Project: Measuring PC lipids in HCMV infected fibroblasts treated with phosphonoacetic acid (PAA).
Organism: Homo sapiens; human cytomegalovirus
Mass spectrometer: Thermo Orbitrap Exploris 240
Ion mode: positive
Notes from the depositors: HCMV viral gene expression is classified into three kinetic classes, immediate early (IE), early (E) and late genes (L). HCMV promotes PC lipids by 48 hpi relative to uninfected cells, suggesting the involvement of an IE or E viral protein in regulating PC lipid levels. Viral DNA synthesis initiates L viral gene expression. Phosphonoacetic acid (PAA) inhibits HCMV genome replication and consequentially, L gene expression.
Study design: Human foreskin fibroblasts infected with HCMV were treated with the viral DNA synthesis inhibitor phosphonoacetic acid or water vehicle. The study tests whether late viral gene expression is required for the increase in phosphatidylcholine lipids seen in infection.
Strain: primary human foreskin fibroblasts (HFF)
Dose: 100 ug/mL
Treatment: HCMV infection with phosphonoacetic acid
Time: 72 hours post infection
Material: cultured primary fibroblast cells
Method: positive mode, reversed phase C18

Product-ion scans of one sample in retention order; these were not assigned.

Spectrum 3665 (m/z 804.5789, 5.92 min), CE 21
mass/charge,rel_int
301.1419,4
302.1447,3
413.2660,99
414.2695,100
415.2705,3

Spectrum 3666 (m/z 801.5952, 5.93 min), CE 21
mass/charge,rel_int
184.0737,100
411.2498,76
413.2660,86
429.5195,38

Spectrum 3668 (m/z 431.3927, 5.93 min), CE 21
mass/charge,rel_int
60.0175,8
60.0808,36
64.9774,16
85.9228,8
92.8626,9
98.9842,12
113.9343,9
158.9640,100
361.0275,12
413.2682,12
431.3918,10

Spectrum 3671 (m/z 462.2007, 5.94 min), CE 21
mass/charge,rel_int
65.9437,3
153.8237,3
163.0605,14
181.0707,18
203.0856,19
203.0958,4
232.8339,4
237.0792,100
355.0692,6
355.8692,4
385.1169,59
462.2005,30

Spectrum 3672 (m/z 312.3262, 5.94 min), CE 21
mass/charge,rel_int
68.9130,1
87.9444,1
96.8585,1
121.1386,1
121.1454,1
201.9045,1
304.0773,1
312.3260,100

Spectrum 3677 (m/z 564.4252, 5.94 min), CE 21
mass/charge,rel_int
104.1069,48
106.9788,33
118.1283,31
292.1997,30
423.3833,100
432.2779,39

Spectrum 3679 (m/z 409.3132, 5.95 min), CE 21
mass/charge,rel_int
104.0251,70
158.9645,100
199.9479,70
225.0073,81
231.9560,70
277.1706,80
345.4210,76

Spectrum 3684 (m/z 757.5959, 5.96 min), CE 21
mass/charge,rel_int
149.0451,4
184.0737,3
281.0511,6
299.0620,12
301.1414,2
341.0185,3
355.0702,4
359.0296,4
367.3185,6
413.2661,100
414.2700,2
415.0370,6
429.0884,6
503.1065,4

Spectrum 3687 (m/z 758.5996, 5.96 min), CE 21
mass/charge,rel_int
149.0447,33
184.0733,75
203.0858,28
221.0845,18
281.0507,43
299.0613,73
341.0189,19
355.0703,39
359.0289,45
413.2661,94
414.2696,100
415.0363,40
429.0885,46
503.1086,23

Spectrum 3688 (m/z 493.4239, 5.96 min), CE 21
mass/charge,rel_int
85.1012,5
102.1277,100
103.1310,24

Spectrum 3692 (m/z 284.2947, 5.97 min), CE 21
mass/charge,rel_int
203.0853,1
284.2945,100

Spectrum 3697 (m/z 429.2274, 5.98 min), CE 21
mass/charge,rel_int
72.9117,40
74.0016,39
256.8125,41
359.0282,100
